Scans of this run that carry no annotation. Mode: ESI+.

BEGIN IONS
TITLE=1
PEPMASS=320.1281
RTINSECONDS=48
84.046 17
98.059 3
101.072 5
104.054 50
106.051 3
129.105 5
130.014 5
130.049 100
131.054 7
146.063 21
147.075 30
174.060 4
END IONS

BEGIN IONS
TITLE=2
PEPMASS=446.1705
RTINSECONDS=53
84.046 4
104.053 11
107.049 8
129.067 14
159.077 4
161.060 7
167.081 6
195.076 7
207.081 5
212.103 7
240.099 11
242.153 3
243.100 7
245.113 10
255.103 27
278.115 4
286.144 100
287.148 14
END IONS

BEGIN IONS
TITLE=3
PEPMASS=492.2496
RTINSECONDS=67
104.054 5
127.089 6
145.098 14
146.099 7
158.099 30
159.085 6
173.092 34
191.104 26
203.120 100
204.122 16
205.118 6
231.117 42
232.118 6
244.131 22
262.139 12
302.151 21
343.198 9
END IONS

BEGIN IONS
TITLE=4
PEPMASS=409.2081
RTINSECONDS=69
103.054 5
120.081 100
121.083 12
163.071 10
207.113 15
219.151 34
220.150 5
235.106 15
292.133 5
310.142 6
END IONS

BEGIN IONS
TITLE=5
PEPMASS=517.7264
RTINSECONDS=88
91.039 7
205.065 6
212.080 5
230.114 27
265.131 5
311.131 6
412.198 25
458.199 13
459.207 6
515.224 100
END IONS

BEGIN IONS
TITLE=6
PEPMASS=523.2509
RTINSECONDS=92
119.082 29
120.080 19
191.121 10
195.075 24
200.104 5
202.122 7
212.104 4
213.089 8
219.114 4
223.108 11
230.114 100
231.118 9
266.115 4
284.135 6
294.145 4
301.151 37
302.153 6
420.211 4
END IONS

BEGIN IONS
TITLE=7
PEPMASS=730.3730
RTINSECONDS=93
185.130 16
228.136 17
242.149 18
243.108 18
258.105 17
259.093 22
276.120 28
311.175 14
328.198 15
342.181 30
356.194 54
410.242 16
427.268 29
455.260 59
456.264 22
566.288 20
583.320 20
730.373 100
END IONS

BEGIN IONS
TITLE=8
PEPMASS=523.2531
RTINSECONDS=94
74.058 6
119.083 34
120.082 17
140.072 5
191.118 13
192.120 5
195.076 26
202.120 12
212.103 6
213.095 6
219.114 5
223.108 16
230.114 100
231.114 13
294.146 6
301.153 51
302.155 6
420.230 5
END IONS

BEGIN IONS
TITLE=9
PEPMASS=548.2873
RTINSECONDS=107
112.088 7
175.117 13
188.076 6
214.117 4
228.177 4
233.097 9
251.115 10
261.092 8
269.126 7
271.180 16
272.182 4
288.204 7
400.221 4
435.203 55
436.207 15
437.200 6
531.267 4
548.288 100
END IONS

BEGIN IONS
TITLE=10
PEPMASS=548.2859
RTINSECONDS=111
112.085 8
171.114 6
175.122 10
233.099 9
269.129 6
271.177 14
288.204 6
304.152 13
435.146 6
435.202 41
436.212 8
548.288 100
END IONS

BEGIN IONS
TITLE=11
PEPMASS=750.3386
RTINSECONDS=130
199.105 10
217.141 11
221.075 5
245.133 7
268.131 7
308.109 8
470.179 5
488.206 13
506.210 100
507.211 19
508.197 5
750.334 8
END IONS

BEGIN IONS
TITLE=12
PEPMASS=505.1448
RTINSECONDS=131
256.060 5
343.091 7
376.101 45
377.101 8
385.104 6
505.144 100
END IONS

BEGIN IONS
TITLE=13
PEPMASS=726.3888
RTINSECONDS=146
268.143 4
308.137 2
365.161 5
450.245 3
451.249 2
467.266 2
478.241 2
495.265 2
566.346 2
594.350 4
595.340 3
612.339 3
709.361 12
710.378 4
711.374 2
726.390 100
END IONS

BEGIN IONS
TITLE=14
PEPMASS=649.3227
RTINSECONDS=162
169.134 18
171.113 21
181.097 9
199.108 30
203.102 10
207.098 16
217.138 17
245.132 7
272.123 8
282.147 19
300.156 10
308.143 9
369.176 12
387.190 11
405.198 100
406.201 21
536.236 7
649.321 6
END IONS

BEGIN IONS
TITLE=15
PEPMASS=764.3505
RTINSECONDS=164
171.113 7
199.108 12
217.137 9
235.093 4
245.135 6
268.129 11
269.133 4
286.140 8
322.127 9
355.156 3
373.175 6
423.170 5
502.216 8
520.225 100
521.227 24
522.228 5
651.264 6
764.350 21
END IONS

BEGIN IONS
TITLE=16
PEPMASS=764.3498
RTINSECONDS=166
169.133 3
171.113 7
199.108 14
217.137 7
235.091 5
245.132 5
268.128 10
286.141 9
322.126 6
355.161 4
373.172 7
484.207 4
502.214 7
520.226 100
521.228 23
522.233 5
651.263 7
764.350 17
END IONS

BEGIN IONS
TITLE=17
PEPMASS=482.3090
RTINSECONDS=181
70.066 5
112.087 3
115.087 4
185.103 29
194.122 3
211.144 8
213.124 55
214.128 5
253.167 90
254.169 18
270.192 29
271.197 6
310.171 3
352.198 7
369.226 8
385.257 14
386.261 5
482.309 100
END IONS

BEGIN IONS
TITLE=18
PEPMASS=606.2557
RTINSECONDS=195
103.040 1
107.050 1
109.029 1
127.039 5
145.051 2
175.074 1
187.063 1
192.103 1
225.092 1
257.117 6
258.121 1
269.118 11
270.121 2
300.160 30
301.163 6
544.254 11
545.257 3
606.255 100
END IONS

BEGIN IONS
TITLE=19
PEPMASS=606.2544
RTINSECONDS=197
127.040 5
145.051 6
166.082 4
175.076 5
185.168 5
192.102 4
213.160 8
253.119 4
257.117 11
269.119 20
270.120 4
278.135 4
299.157 8
300.159 50
301.163 8
544.252 10
545.253 3
606.254 100
END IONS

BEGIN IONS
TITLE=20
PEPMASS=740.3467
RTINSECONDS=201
205.098 50
231.098 57
249.108 25
300.119 36
304.167 45
318.133 16
332.144 17
373.189 18
391.198 18
419.179 20
437.190 21
456.221 19
474.233 26
492.246 16
603.279 18
621.286 23
722.335 19
740.345 100
END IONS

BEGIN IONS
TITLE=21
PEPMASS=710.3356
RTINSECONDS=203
129.102 23
189.087 17
191.119 30
219.114 44
227.175 20
249.107 21
261.121 13
276.134 100
277.136 17
300.121 12
318.131 15
336.141 24
347.209 41
358.141 12
375.164 16
375.203 28
462.232 13
710.332 31
END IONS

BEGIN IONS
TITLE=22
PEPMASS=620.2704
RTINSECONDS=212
127.039 6
145.050 3
206.118 2
271.134 6
283.133 20
284.137 4
285.146 2
314.175 35
315.179 7
413.978 2
455.990 2
475.993 2
477.989 4
540.005 11
558.016 4
558.270 11
559.272 3
620.270 100
END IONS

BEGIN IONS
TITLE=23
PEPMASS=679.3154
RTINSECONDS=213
104.053 4
171.113 10
172.114 6
199.109 33
207.099 17
217.137 48
218.140 6
229.102 5
245.132 40
246.135 4
286.139 7
304.151 100
305.154 17
330.149 5
376.175 4
435.192 24
436.194 4
679.315 5
END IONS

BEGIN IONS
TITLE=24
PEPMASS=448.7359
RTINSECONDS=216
120.080 18
136.076 100
158.094 12
217.134 22
235.144 40
263.139 13
267.145 14
289.163 13
299.056 25
329.066 67
330.069 13
353.064 11
395.078 10
413.086 17
430.185 20
431.095 12
436.231 23
447.183 17
END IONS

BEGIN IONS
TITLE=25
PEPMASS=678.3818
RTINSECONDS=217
158.092 28
185.165 66
186.088 49
213.160 100
214.119 38
214.164 15
253.119 17
285.156 36
312.228 22
327.202 15
350.135 11
367.162 25
398.239 22
426.272 16
449.204 10
466.229 13
497.310 27
678.381 18
END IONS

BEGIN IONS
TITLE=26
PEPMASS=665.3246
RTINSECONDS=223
174.088 18
186.087 16
200.139 26
202.082 42
228.134 16
245.126 12
255.110 19
256.093 10
273.121 50
274.123 10
370.140 20
387.165 59
388.159 14
483.222 11
500.248 39
622.029 100
623.034 15
665.323 10
END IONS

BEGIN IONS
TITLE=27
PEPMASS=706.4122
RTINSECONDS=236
185.165 56
186.124 50
213.161 100
214.119 89
214.164 14
281.150 18
312.227 34
313.188 36
327.205 24
395.192 16
426.269 73
427.276 22
445.205 11
497.341 16
525.341 38
546.266 25
592.271 39
706.412 14
END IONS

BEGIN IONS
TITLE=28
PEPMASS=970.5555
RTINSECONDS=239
147.077 14
185.165 10
213.160 35
287.099 13
326.244 50
400.184 19
425.313 17
442.229 10
499.252 10
546.252 41
547.255 11
645.321 16
654.381 11
711.404 13
758.405 11
824.488 20
825.491 11
970.557 100
END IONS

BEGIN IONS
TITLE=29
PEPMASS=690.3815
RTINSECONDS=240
157.095 6
184.107 12
185.091 11
199.182 14
212.105 30
213.085 8
227.177 11
263.104 17
280.127 21
281.124 7
300.121 10
314.151 6
360.156 14
377.183 100
378.187 16
447.190 6
464.211 42
690.381 21
END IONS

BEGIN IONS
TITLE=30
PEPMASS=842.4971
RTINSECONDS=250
185.165 34
213.160 94
214.163 11
230.078 13
304.149 18
326.244 100
327.204 14
327.246 21
397.320 13
418.194 75
425.315 26
442.229 11
517.262 32
518.266 11
529.229 18
539.357 14
630.346 19
842.496 88
END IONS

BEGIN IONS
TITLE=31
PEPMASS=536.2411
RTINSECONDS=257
120.081 100
121.087 7
134.042 9
174.086 8
177.105 17
178.106 7
186.086 11
200.140 9
202.084 18
205.097 6
229.097 5
255.112 13
273.121 25
274.116 15
281.112 11
370.142 8
387.165 18
500.247 12
END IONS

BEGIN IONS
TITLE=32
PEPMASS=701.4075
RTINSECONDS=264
132.102 12
201.126 14
215.138 12
229.118 100
243.135 15
245.184 15
328.188 62
329.189 9
342.205 17
344.145 25
374.226 14
429.235 17
457.229 90
458.229 25
471.243 11
570.313 22
571.318 12
701.408 18
END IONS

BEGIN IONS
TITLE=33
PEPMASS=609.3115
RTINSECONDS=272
166.060 13
172.115 17
185.126 6
207.128 12
217.137 100
218.142 11
219.142 6
235.119 31
245.132 58
316.167 36
317.173 11
337.188 29
338.190 8
342.156 20
402.200 9
439.208 25
440.217 7
462.242 9
END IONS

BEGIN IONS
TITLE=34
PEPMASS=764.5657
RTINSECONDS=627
764.396 1
764.565 100
END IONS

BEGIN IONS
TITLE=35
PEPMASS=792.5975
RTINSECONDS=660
792.427 1
792.596 100
792.779 1
END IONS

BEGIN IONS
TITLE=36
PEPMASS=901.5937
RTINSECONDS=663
707.451 4
784.486 4
901.599 100
END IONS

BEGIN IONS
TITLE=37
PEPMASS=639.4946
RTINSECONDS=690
385.235 3
639.496 100
END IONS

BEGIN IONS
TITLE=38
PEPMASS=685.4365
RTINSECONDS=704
685.435 100
END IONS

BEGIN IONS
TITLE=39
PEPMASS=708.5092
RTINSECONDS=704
216.924 4
226.950 4
439.205 10
495.265 61
496.267 15
551.327 82
552.255 3
552.333 32
553.339 5
607.392 100
608.398 47
609.388 7
663.452 90
664.455 42
665.459 12
705.469 4
708.518 5
END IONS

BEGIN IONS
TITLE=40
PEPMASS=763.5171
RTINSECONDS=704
101.046 3
101.071 100
102.074 9
120.967 7
163.981 3
164.011 17
216.927 3
226.951 5
439.216 3
599.390 4
599.505 6
621.487 16
622.490 6
719.460 8
720.462 4
763.514 6
END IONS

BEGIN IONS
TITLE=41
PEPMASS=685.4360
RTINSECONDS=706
685.435 100
END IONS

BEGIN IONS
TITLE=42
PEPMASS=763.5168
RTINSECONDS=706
101.072 100
102.075 8
120.968 4
158.966 3
164.008 13
226.952 6
599.503 7
621.487 10
622.505 4
719.461 7
END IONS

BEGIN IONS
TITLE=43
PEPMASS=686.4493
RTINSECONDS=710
158.965 3
216.923 4
226.954 4
671.453 5
683.438 4
686.448 100
END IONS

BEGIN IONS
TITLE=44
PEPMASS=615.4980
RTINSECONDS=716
559.526 3
615.496 100
END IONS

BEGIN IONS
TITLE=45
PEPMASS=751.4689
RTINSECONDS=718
158.971 3
615.425 4
615.495 100
616.498 44
617.495 10
END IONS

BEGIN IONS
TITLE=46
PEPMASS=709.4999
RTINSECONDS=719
641.511 100
642.514 39
643.520 9
705.795 7
706.132 10
END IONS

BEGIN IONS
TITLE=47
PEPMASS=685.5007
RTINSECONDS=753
90.977 4
617.511 100
618.519 42
619.518 12
END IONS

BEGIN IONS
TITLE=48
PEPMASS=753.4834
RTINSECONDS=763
90.977 5
158.967 10
617.511 100
618.515 39
619.518 10
END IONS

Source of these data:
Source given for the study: food metagenome
MS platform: maXis
Study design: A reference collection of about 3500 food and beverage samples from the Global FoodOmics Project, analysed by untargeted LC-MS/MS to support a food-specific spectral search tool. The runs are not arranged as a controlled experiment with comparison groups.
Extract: ethanol
Method: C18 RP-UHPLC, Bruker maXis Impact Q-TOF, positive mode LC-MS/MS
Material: food and beverage
Dataset: Global Foodomics dataset 3500
